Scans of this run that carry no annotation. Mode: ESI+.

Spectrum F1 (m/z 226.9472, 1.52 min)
225.1904/69, 198.1574/64, 188.1233/122, 161.9708/80, 158.9645/1000, 158.1040/90, 145.0984/229, 139.0515/80, 138.0556/48, 129.1060/101, 108.9851/218, 105.0428/117, 100.9371/106, 99.8689/59

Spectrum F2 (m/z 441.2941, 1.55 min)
441.2965/108, 326.1710/147, 287.0442/33, 249.0605/56, 245.1319/106, 244.1290/1000, 230.1142/97, 229.1189/32, 227.1027/282, 197.1286/201, 173.1284/226, 169.1335/391, 147.0759/321, 130.0488/91, 116.0699/142

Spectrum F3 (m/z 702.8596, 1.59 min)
701.3239/146, 532.2462/160, 488.2055/371, 478.2038/134, 477.1955/1000, 475.1707/172, 458.1985/266, 455.2239/210, 442.3027/162, 441.2974/454, 441.2355/149, 435.1913/136, 420.1531/155, 330.1382/224, 273.0818/510, 264.1335/180, 251.1004/290, 249.0603/412, 244.1306/500, 237.1193/128, 230.1141/134, 226.9500/187

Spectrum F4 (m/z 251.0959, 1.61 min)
251.0993/145, 201.1025/92, 167.1176/109, 166.0869/140, 159.0627/96, 158.0609/165, 156.0766/355, 152.0320/97, 139.0864/96, 137.1039/86, 132.0431/111, 130.0842/104, 129.1022/104, 127.0857/168, 120.0802/1000, 112.0853/175, 111.0739/129, 110.0706/546, 104.0527/168, 103.0537/200, 102.0517/119, 95.0590/102

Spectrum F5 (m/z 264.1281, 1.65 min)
264.1306/42, 261.1252/57, 244.1646/72, 157.1329/60, 155.0805/146, 154.0732/212, 153.0656/55, 147.1129/67, 147.0440/56, 137.0773/61, 136.0745/447, 130.0850/50, 130.0494/69, 129.1012/101, 120.0798/77, 119.0484/95, 113.0699/89, 110.0699/111, 108.0515/103, 107.0480/1000, 98.0590/194, 96.0430/58

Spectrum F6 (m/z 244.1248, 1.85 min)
226.1555/80, 226.1266/96, 225.1232/312, 217.1338/253, 198.1316/117, 197.1284/1000, 169.1346/42, 147.1126/297, 147.0761/91, 141.1018/46, 141.0658/44, 130.0859/244, 130.0491/70, 129.1015/204, 129.0648/287, 121.0827/57, 120.0798/702, 116.0707/58, 113.0692/38, 110.0715/67, 101.1055/43, 98.0584/45

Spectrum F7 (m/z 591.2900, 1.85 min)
591.2941/1000, 582.2924/23, 517.7710/28, 474.2504/48, 460.2526/27, 425.7206/29, 425.2198/45, 424.7170/64, 411.7267/32, 376.1891/42, 361.1980/32, 333.1490/44, 332.1461/270, 251.1500/66, 244.1292/35, 235.0939/47, 223.1558/68, 215.1384/28, 187.1071/27, 185.0915/63, 148.0590/24, 110.0701/77

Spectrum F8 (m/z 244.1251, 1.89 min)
225.1231/116, 217.1344/42, 198.1300/69, 197.1285/567, 169.1345/164, 154.0732/57, 147.1125/92, 147.0752/106, 141.1022/120, 131.0889/51, 130.0855/177, 130.0629/72, 130.0493/58, 129.1016/186, 129.0649/280, 121.0833/80, 120.0796/1000, 113.1072/45, 112.0840/47, 110.0697/265, 103.0527/210, 98.0585/94

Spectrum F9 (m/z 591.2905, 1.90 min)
591.2943/1000, 582.2902/26, 517.7679/32, 474.7516/22, 474.2500/42, 425.7247/29, 424.7159/52, 411.7288/23, 346.1613/30, 333.1504/28, 332.1451/258, 314.1359/22, 261.1230/26, 251.1502/65, 244.1294/50, 235.0946/26, 223.1554/61, 215.1390/42, 187.1079/26, 185.0924/35, 150.0580/29, 110.0704/62

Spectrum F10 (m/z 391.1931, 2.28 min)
245.1290/44, 244.1294/230, 198.1311/84, 197.1283/1000, 169.1335/80, 147.0755/141, 130.0494/51, 129.1018/59, 120.0799/204, 110.0698/41

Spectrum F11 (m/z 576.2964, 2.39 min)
576.2905/228, 429.2180/205, 428.2148/1000, 332.1644/124, 331.1609/706, 314.1718/506, 279.1334/124, 266.1248/129, 245.1293/624, 235.1173/161, 234.1079/177, 227.1022/288, 226.1193/246, 217.1321/767, 217.0832/169, 216.0983/125, 199.1064/190, 198.1241/122, 187.1082/142, 120.0799/619, 110.0705/224, 101.0696/146

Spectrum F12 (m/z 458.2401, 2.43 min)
458.2433/191, 455.2104/51, 361.6905/68, 361.1885/171, 360.6877/563, 288.1185/55, 262.1269/39, 261.1233/262, 246.1164/47, 245.1134/387, 229.1544/43, 217.1184/98, 216.1421/145, 215.1390/1000, 213.0868/43, 203.1023/316, 197.1287/109, 187.1443/52, 169.1340/38, 129.1016/60, 116.0698/122, 102.0536/40

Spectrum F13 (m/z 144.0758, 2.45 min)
140.0471/101, 138.0079/106, 131.0557/133, 129.0546/234, 129.0416/160, 128.9570/74, 127.0536/106, 118.0632/293, 117.0845/85, 117.0561/617, 116.0599/436, 115.0536/1000, 113.0425/128, 110.0690/69, 103.0528/686, 102.0445/80, 100.9315/90, 95.0506/48

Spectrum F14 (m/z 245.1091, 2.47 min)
228.1038/41, 217.1356/45, 174.0897/50, 170.0597/68, 156.0800/157, 155.0800/40, 154.0750/61, 143.0827/47, 132.0803/54, 131.0669/55, 130.0643/315, 129.1008/133, 129.0662/120, 127.0854/82, 121.0799/61, 120.0797/1000, 116.0334/40, 115.0886/38, 110.0704/136, 103.0536/123, 102.0548/61, 98.0597/79

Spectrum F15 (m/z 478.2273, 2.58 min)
378.1278/74, 297.1082/98, 284.1598/67, 262.1172/93, 249.0930/75, 245.0938/66, 237.1205/52, 230.1137/67, 229.1545/359, 218.1208/64, 217.1180/1000, 214.0531/83, 201.1243/74, 199.1071/60, 198.1321/66, 197.1285/498, 168.0664/71, 157.0960/67, 150.0546/102, 129.1030/75, 120.0801/463, 110.0706/129

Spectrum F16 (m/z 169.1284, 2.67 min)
165.0330/88, 156.0684/104, 154.0658/128, 146.0732/82, 145.0782/107, 144.0799/156, 142.0612/122, 141.0139/88, 136.0971/210, 132.0796/82, 124.1111/302, 121.0823/296, 120.0800/1000, 117.0679/94, 115.0531/134, 111.9448/94, 107.9791/101, 105.0431/271, 103.0534/692, 100.9132/88, 99.9438/85, 98.0221/119

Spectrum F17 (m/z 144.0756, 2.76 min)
142.0639/245, 141.0570/66, 136.9553/66, 130.0698/97, 129.0511/136, 128.0482/248, 127.0564/66, 121.9896/97, 118.0638/338, 117.9884/100, 117.0685/447, 117.0566/326, 116.0567/399, 115.0531/1000, 105.0446/169, 103.0785/112, 103.0527/278, 102.0434/60, 101.0366/169, 98.9818/82, 97.9668/109, 95.0477/154

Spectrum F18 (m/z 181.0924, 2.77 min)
157.0089/142, 150.0392/135, 149.0061/125, 142.0626/132, 135.0907/164, 128.9367/121, 125.0888/189, 125.0700/733, 124.0822/121, 123.0968/167, 122.0840/203, 121.0638/445, 120.0802/456, 118.0697/171, 113.9635/142, 110.0688/135, 109.0753/153, 103.0523/555, 101.0019/1000, 97.9677/424, 95.0595/199, 95.0465/238

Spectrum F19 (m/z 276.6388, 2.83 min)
227.1145/54, 220.0882/254, 205.1005/35, 203.0858/76, 202.0772/61, 197.1289/39, 192.0934/192, 191.0853/135, 185.0925/58, 169.1334/40, 167.0814/42, 139.0855/40, 130.0646/48, 128.0704/51, 121.0822/41, 120.0796/331, 111.0715/52, 110.0700/1000, 103.0540/35, 102.0547/37, 101.0695/35, 95.0592/43

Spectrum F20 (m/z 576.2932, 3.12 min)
576.2939/770, 574.2729/119, 470.2404/112, 429.2163/202, 428.2137/1000, 420.2210/70, 419.7197/123, 363.1777/108, 332.1641/116, 331.1612/682, 315.1741/78, 314.1709/555, 266.1241/77, 246.1331/131, 245.1280/772, 229.1548/98, 227.1018/85, 226.1189/185, 218.1356/154, 217.1328/764, 187.1069/142, 120.0797/236

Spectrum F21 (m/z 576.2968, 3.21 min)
576.2966/1000, 470.2401/70, 468.2479/58, 429.2175/148, 428.2137/716, 420.2189/76, 419.7203/168, 363.1782/118, 350.1384/62, 332.1649/108, 331.1608/577, 315.1739/120, 314.1715/653, 266.1251/73, 246.1312/101, 245.1283/753, 229.1545/76, 226.1181/126, 218.1356/86, 217.1327/632, 126.0543/64, 120.0800/164

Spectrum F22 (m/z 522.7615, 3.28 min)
522.7647/1000, 514.2554/53, 513.7589/81, 472.2412/80, 449.2368/57, 405.7220/85, 391.7233/70, 373.1734/55, 356.1882/76, 341.2177/70, 333.1477/88, 332.1452/597, 314.1349/63, 242.1506/141, 235.0922/154, 213.1240/56, 185.0917/110, 157.0975/67, 148.0600/153, 131.1174/77, 130.0484/50, 129.1010/65

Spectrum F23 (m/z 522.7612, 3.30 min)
522.7640/1000, 514.2592/54, 513.7600/92, 472.2414/69, 449.2369/53, 405.7219/60, 391.7238/43, 356.1873/72, 341.2181/43, 333.1475/83, 332.1452/498, 314.1707/42, 314.1348/45, 242.1503/144, 235.0922/104, 215.1391/44, 213.1234/55, 185.0916/91, 148.0600/169, 131.1170/58, 129.1019/47, 102.0535/43

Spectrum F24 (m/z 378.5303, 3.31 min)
376.1888/196, 363.1784/156, 329.1938/237, 328.6915/477, 286.1767/488, 279.1341/204, 272.1614/175, 261.1237/695, 244.1646/257, 233.1287/842, 233.0962/207, 229.1542/1000, 229.1184/232, 215.1396/201, 197.1282/223, 186.1232/472, 169.0975/296, 155.0808/333, 136.0741/211, 132.1013/185, 129.1023/235, 116.0699/508

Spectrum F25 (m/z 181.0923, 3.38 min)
153.1016/130, 136.0990/69, 135.0914/115, 128.0581/45, 126.0731/69, 125.0700/1000, 117.0676/32, 115.0544/43, 114.0539/34, 113.0331/69, 112.1103/118, 101.0024/49, 98.0588/86, 97.9677/67, 97.0750/35, 96.0791/30

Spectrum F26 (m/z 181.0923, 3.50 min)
154.1021/34, 153.1014/141, 135.0909/118, 126.0722/50, 125.0701/1000, 122.0827/77, 121.0741/57, 114.0919/60, 113.0330/46, 112.1112/113, 109.0757/34, 109.0512/30, 98.0591/46, 97.9674/30, 97.0752/70

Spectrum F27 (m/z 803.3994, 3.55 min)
577.8061/53, 577.3052/223, 576.8038/654, 576.3022/1000, 468.2473/33, 455.2128/67, 419.7193/56, 315.1749/40, 314.1709/245, 266.1248/36, 217.1184/63, 215.1387/115

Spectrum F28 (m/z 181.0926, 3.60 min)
153.1014/88, 135.0908/116, 126.0734/56, 125.0699/1000, 98.0591/68, 97.0746/31

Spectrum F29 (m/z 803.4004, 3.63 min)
803.4078/177, 801.3762/101, 800.4099/90, 603.3122/161, 578.7938/106, 577.8047/79, 577.3047/278, 576.8029/816, 576.3024/1000, 561.2964/101, 560.2924/255, 488.2516/181, 447.2301/175, 419.7175/96, 344.1847/109, 332.1443/133, 330.2009/82, 314.1713/318, 244.1278/247, 231.0971/104, 217.1180/683, 215.1390/184

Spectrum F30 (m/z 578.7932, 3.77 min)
578.7968/223, 576.8032/407, 576.2952/646, 575.2819/1000, 470.2399/52, 429.2170/117, 428.2140/487, 420.2216/61, 419.7198/114, 363.1772/85, 332.1637/58, 331.1610/330, 315.1740/71, 314.1711/521, 266.1246/79, 246.1316/78, 245.1288/410, 226.1188/103, 218.1357/66, 217.1321/399, 126.0548/53, 120.0799/126

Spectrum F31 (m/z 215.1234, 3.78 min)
213.0671/97, 212.1442/37, 211.1418/220, 196.0584/40, 195.0549/279, 191.0861/44, 186.0740/48, 185.0705/374, 174.0841/39, 170.0798/38, 168.0826/59, 168.0632/83, 167.0605/1000, 154.0701/50, 140.0495/146, 120.0801/51, 114.0896/65, 110.0702/63, 105.0684/101, 99.0052/53, 98.0577/50, 97.0755/58

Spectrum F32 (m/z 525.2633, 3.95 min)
314.1705/77, 302.1338/35, 245.1320/97, 244.1293/1000, 227.1104/88, 226.1188/31, 217.1182/124, 147.0759/206, 130.0488/41, 129.1018/51, 116.0702/37, 110.0703/350

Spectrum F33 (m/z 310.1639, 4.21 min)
300.1706/37, 286.1660/50, 245.1682/124, 245.1495/78, 245.1285/111, 244.1655/1000, 226.1549/119, 218.1363/32, 217.1335/249, 147.1122/309, 130.0856/127, 129.1015/168, 120.0798/140, 106.0475/41, 105.0545/37, 104.0516/824, 101.1060/38

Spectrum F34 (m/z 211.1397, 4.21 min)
194.1168/40, 184.1518/51, 183.1495/321, 155.1540/201, 155.0783/108, 154.0731/1000, 153.0647/185, 139.1306/66, 138.1271/448, 137.0701/74, 127.0855/68, 126.0791/55, 126.0415/43, 125.0702/39, 114.0904/320, 113.0702/40, 112.0253/66, 110.0586/44, 109.0867/31, 99.0619/43, 98.0588/697

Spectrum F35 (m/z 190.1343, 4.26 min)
177.0380/87, 176.1103/245, 165.1121/139, 164.1072/1000, 163.0859/639, 153.0777/114, 150.0900/519, 149.1080/122, 147.0929/87, 146.0604/296, 146.0423/111, 144.0419/166, 142.0866/101, 135.0442/92, 120.0800/837, 118.0637/457, 116.0688/98, 115.0771/136, 105.0685/212, 103.0533/302, 101.0178/106, 96.0783/111

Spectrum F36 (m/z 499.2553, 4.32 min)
496.7631/49, 490.7554/76, 490.2538/113, 475.2117/76, 474.2100/245, 391.2037/116, 363.1776/54, 346.1504/53, 342.6764/85, 329.1815/78, 328.6790/189, 315.1733/153, 314.1710/1000, 296.1602/79, 243.1335/72, 229.1544/50, 218.1201/53, 217.1182/445, 215.1385/56, 211.1440/51, 183.1496/47, 129.1021/47

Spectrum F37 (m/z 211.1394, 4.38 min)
194.1183/47, 183.1492/218, 155.1537/73, 154.0732/346, 153.0652/69, 139.1304/52, 138.1269/513, 137.0708/37, 127.0859/85, 115.0936/47, 114.0905/677, 112.0260/31, 110.0585/75, 99.0622/55, 98.0588/1000, 96.0794/37

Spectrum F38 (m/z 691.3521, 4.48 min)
691.3555/1000, 688.3338/56, 617.3306/59, 616.8325/100, 567.2980/56, 545.2834/79, 544.2802/257, 468.2466/101, 447.2263/64, 420.2216/54, 419.7205/141, 417.2133/53, 363.1758/93, 314.1717/63, 278.1496/59, 266.1255/157, 249.1264/53, 244.1299/78, 230.1138/123, 229.1543/67, 217.1181/74, 110.0700/81

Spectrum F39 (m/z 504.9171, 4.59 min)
504.9190/116, 503.2694/184, 502.2654/508, 501.2338/106, 498.9172/107, 485.7423/157, 485.2411/262, 449.2319/220, 392.1630/201, 387.2023/157, 380.1726/118, 361.1877/118, 296.1612/118, 278.1497/180, 263.1380/258, 249.1268/225, 245.0952/143, 244.1290/120, 213.1231/163, 150.0575/1000, 116.0700/150, 104.0514/220

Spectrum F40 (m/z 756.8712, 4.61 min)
756.8771/960, 754.4048/252, 753.4113/377, 635.3395/269, 544.2781/457, 489.2705/579, 472.2392/329, 417.2141/384, 397.1640/271, 360.1915/569, 314.1709/813, 302.1492/216, 269.1057/244, 263.1389/280, 245.1290/403, 244.1299/618, 230.1133/1000, 229.1542/512, 226.1186/266, 211.1433/262, 203.1032/193, 116.0701/220

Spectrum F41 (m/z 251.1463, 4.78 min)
223.1541/77, 212.1040/97, 183.1469/89, 178.1333/80, 164.0808/70, 155.0708/108, 154.0727/76, 146.0603/64, 133.0764/86, 129.1009/228, 122.0863/94, 121.0830/304, 121.0371/66, 120.0792/1000, 111.0732/138, 110.0696/814, 105.0707/84, 104.0562/73, 103.0525/71, 98.0591/91, 96.0786/84, 95.0595/193

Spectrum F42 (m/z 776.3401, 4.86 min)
773.4198/139, 574.2498/157, 555.3138/755, 496.2746/114, 439.2907/156, 411.1873/325, 383.1927/115, 351.2031/131, 340.1504/261, 326.2084/154, 314.1720/124, 245.1122/215, 244.1290/195, 230.1136/1000, 229.1539/143, 226.1189/134, 213.0880/115, 211.1438/240, 203.1028/714, 197.1279/122, 183.1491/188, 136.0750/221

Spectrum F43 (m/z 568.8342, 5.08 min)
568.8377/119, 468.2449/53, 328.2232/30, 231.1165/98, 230.1134/1000, 226.1186/39, 213.0869/47, 129.1015/44

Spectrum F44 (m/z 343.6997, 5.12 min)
311.1827/129, 253.0935/126, 230.1573/107, 229.1546/1000, 225.0985/154, 217.1341/59, 215.1329/52, 214.1300/613, 197.1035/169, 186.1353/85, 183.1494/73, 169.1085/193, 164.0827/56, 157.1080/100, 156.0939/138, 156.0762/68, 155.0809/87, 142.0969/371, 120.0797/134, 116.0695/439, 112.0860/190, 110.0702/52

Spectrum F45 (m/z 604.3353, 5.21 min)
601.3343/62, 557.3184/59, 556.3160/306, 555.3135/1000, 495.7764/83, 495.2755/122, 458.2597/75, 453.2460/200, 425.2497/68, 409.2432/67, 360.1927/110, 340.1614/220, 326.2074/69, 301.1512/90, 263.1392/61, 248.1239/388, 230.1138/57, 229.1548/124, 226.1180/153, 173.1286/104, 147.0757/398, 130.0492/121

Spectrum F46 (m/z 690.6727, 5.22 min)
690.6763/837, 688.3661/157, 684.6735/88, 682.8515/84, 682.3519/159, 673.8468/103, 659.3430/110, 655.6613/95, 655.3282/88, 485.7426/106, 485.2396/211, 429.2156/191, 428.2140/1000, 411.1858/81, 376.1555/94, 331.1615/329, 323.1716/329, 312.1931/123, 230.1128/155, 226.1186/106, 212.1394/109, 120.0797/166

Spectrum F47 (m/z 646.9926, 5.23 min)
646.9954/745, 645.3286/221, 640.9931/129, 617.3306/226, 616.8308/247, 612.3140/164, 611.9824/191, 611.6464/189, 531.2944/132, 429.2171/226, 428.2141/1000, 420.2214/186, 419.7209/268, 344.1814/119, 331.1613/281, 326.2079/275, 323.1706/377, 266.1251/110, 230.1145/125, 212.1407/195, 211.1438/144, 120.0798/176

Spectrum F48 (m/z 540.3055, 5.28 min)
540.3094/41, 537.3022/34, 426.7447/65, 418.2412/47, 417.7395/117, 316.1861/84, 308.1965/54, 228.1342/234, 216.1419/103, 215.1387/1000, 201.1421/53, 200.1393/573, 183.1127/40, 155.1171/37

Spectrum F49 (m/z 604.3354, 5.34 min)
602.3350/133, 601.3336/405, 556.3156/267, 555.3131/1000, 495.2754/121, 453.2456/178, 340.1616/181, 326.2076/181, 301.1949/107, 300.1920/691, 248.1244/346, 244.1291/142, 230.1131/167, 229.1541/293, 226.1181/119, 211.1437/257, 183.1486/189, 173.1281/124, 169.1328/133, 155.0813/181, 147.0755/367, 116.0698/162

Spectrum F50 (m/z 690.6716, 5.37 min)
690.6757/878, 684.6702/86, 684.3399/88, 682.8526/104, 682.3513/135, 673.3442/87, 655.6629/135, 655.3273/125, 580.6244/82, 580.2899/85, 489.2692/70, 485.7421/98, 485.2399/200, 429.2161/183, 428.2141/1000, 411.1873/80, 331.1610/250, 323.1714/223, 226.1189/73, 212.1403/95, 120.0797/145, 104.0520/67

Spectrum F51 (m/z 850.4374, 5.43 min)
850.4394/1000, 622.3422/243, 621.3371/414, 593.3426/265, 440.2520/155, 428.2160/218, 411.2018/381, 360.1918/194, 349.2227/230, 341.1798/162, 326.2066/239, 257.1287/951, 245.1277/212, 244.1293/366, 230.1139/701, 229.1542/436, 229.1330/423, 213.1227/166, 201.1386/694, 183.1488/245, 132.0806/207, 116.0692/159

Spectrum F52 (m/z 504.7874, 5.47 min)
503.2140/225, 356.1602/63, 328.1659/41, 283.1440/60, 257.0923/34, 230.1077/108, 229.1534/35, 229.0971/1000, 188.0703/32, 185.0792/43, 184.0757/368, 183.0919/37, 130.0645/38, 116.0696/52

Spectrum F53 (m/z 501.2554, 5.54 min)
501.2602/30, 365.2183/55, 337.2232/67, 261.1240/33, 231.1159/110, 230.1133/1000, 229.1552/31, 229.0969/254, 213.0866/99, 184.0754/69, 183.1484/32, 155.0813/40, 133.0602/42, 120.0798/33, 116.0694/69

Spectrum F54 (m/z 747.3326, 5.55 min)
747.3359/910, 530.2958/45, 358.1146/48, 357.1115/257, 329.1163/46, 260.0583/39, 245.1686/130, 244.1653/1000, 232.0642/96, 229.1544/177, 226.1550/123, 217.1325/41, 215.1378/38, 155.0811/35, 147.1120/135, 129.1012/93

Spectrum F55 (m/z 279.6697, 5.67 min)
263.1043/42, 235.1114/177, 231.0799/58, 221.0909/112, 220.0884/1000, 205.1012/162, 204.0918/86, 203.0851/133, 202.0777/46, 193.0972/75, 192.0934/260, 191.0855/54, 190.0756/33, 179.0830/34, 178.0842/45, 132.1011/104

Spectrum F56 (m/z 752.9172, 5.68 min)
655.3632/41, 654.3616/186, 653.3611/566, 639.3510/41, 638.3487/100, 636.3362/89, 635.3482/83, 545.2935/46, 540.2766/44, 522.2664/41, 453.2453/174, 344.1798/51, 340.1613/149, 331.1620/41, 326.2065/55, 316.1873/141, 244.1291/56, 230.1134/78, 229.1548/100, 226.1181/107, 216.1422/128, 215.1387/1000

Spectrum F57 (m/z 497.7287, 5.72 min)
497.7311/41, 400.7203/36, 376.1876/41, 359.1206/70, 279.1325/36, 261.1255/75, 244.1284/32, 233.1298/60, 231.0976/190, 230.1139/117, 229.1546/73, 215.1395/60, 211.1434/32, 173.1283/51, 136.0754/195, 120.0798/35, 117.0728/66, 116.0697/1000

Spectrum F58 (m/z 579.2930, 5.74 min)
579.2957/125, 571.7863/33, 571.2839/100, 570.7833/172, 534.2209/35, 513.7471/30, 491.2383/35, 465.2229/32, 440.2498/111, 326.2072/112, 309.1441/44, 230.1577/123, 229.1545/1000, 212.1026/95, 183.1492/30, 169.0971/41, 167.0812/38, 141.1018/37

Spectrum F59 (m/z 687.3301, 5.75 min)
687.3391/86, 685.3654/419, 678.8193/49, 619.2717/54, 535.2640/57, 492.2361/82, 491.2321/332, 457.2483/67, 440.2485/280, 360.1931/54, 326.2090/65, 288.1182/120, 244.1286/66, 230.1578/140, 230.1159/50, 229.1545/1000, 217.0810/150, 215.1392/55, 212.1024/111, 183.1479/59, 120.0797/53, 116.0698/163

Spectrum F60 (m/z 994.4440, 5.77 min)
994.4426/244, 619.2719/349, 572.3458/280, 506.1864/211, 473.2781/192, 440.2510/288, 428.2136/284, 377.1917/281, 376.1866/1000, 359.1169/278, 341.1814/269, 326.2054/316, 279.1348/194, 261.1230/583, 244.1291/311, 233.1282/377, 230.1125/275, 229.1537/634, 215.1377/171, 211.1449/156, 169.1331/172, 120.0793/184

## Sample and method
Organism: Photorhabdus or Xenorhabdus
Mass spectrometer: impact
Preparation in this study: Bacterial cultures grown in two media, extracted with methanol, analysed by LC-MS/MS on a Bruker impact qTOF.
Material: bacterial culture extract
Method: Bruker impact qTOF LC-MS/MS
Extract: methanol
Data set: PhotoXeno Thai screen
Keywords: Thailand, Bacteria, Xenorhabdus, Photorhabdus
MassIVE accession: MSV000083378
